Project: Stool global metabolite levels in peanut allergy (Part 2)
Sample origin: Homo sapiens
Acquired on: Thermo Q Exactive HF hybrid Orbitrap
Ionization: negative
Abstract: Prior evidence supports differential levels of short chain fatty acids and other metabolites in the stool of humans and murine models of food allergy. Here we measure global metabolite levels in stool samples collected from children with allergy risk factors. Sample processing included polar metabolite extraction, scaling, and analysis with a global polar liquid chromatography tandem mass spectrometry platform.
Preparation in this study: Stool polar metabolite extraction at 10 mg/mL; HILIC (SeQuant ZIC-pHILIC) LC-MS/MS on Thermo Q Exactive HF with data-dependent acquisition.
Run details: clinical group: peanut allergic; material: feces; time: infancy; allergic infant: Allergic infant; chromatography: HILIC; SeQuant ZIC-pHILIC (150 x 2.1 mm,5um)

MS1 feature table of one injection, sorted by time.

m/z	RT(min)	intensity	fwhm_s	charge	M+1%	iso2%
89.023	7.17	4.6e7	24	1	3	-
161.045	7.17	3.5e6	24	-	-	-
149.045	7.17	5.3e5	24	-	-	-
143.034	7.17	4.1e5	14	-	-	-
117.055	7.19	8.7e5	26	1	7	-
143.039	7.24	1.5e6	9	-	-	-
121.029	7.29	2.8e6	23	1	4	-
106.041	7.29	1.8e6	19	-	-	-
89.039	7.29	5.2e5	7	-	-	-
143.101	7.31	2.0e6	12	-	-	-
159.029	7.31	4.0e5	31	-	-	-
93.033	7.31	3.9e5	27	-	-	-
151.039	7.33	4.6e7	23	1	7	-
107.049	7.33	9.1e6	23	-	-	-
143.040	7.33	2.7e6	6	-	-	-
143.102	7.33	2.7e6	10	-	-	-
144.975	7.33	3.6e5	71	-	-	-
151.073	7.36	5.1e5	14	-	-	-
165.022	7.36	4.1e5	23	-	-	-
151.005	7.40	4.5e5	8	-	-	-
177.040	7.40	3.8e5	18	-	-	-
193.017	7.42	3.9e5	20	-	-	-
151.072	7.45	4.0e5	20	-	-	-
147.029	7.45	3.9e5	20	-	-	-
143.041	7.47	2.1e6	5	-	-	-
180.052	7.47	1.3e6	19	-	-	-
240.036	7.50	5.1e5	15	-	-	-
143.101	7.52	4.9e6	20	1	8	-
287.150	7.55	7.2e5	21	1	20	-
142.665	7.55	6.3e5	12	-	-	-
143.478	7.55	5.9e5	12	-	-	-
143.070	7.58	4.2e8	27	1	8	-
243.124	7.60	6.7e6	11	1	10	-
143.039	7.60	4.2e6	16	1	8	-
267.083	7.60	1.5e6	19	1	9	-
146.965	7.60	6.9e5	13	-	-	-
342.167	7.60	6.3e5	20	1	17	-
135.011	7.60	5.6e5	20	-	-	-
203.092	7.60	4.0e5	15	-	-	-
130.086	7.63	1.0e8	19	1	6	-
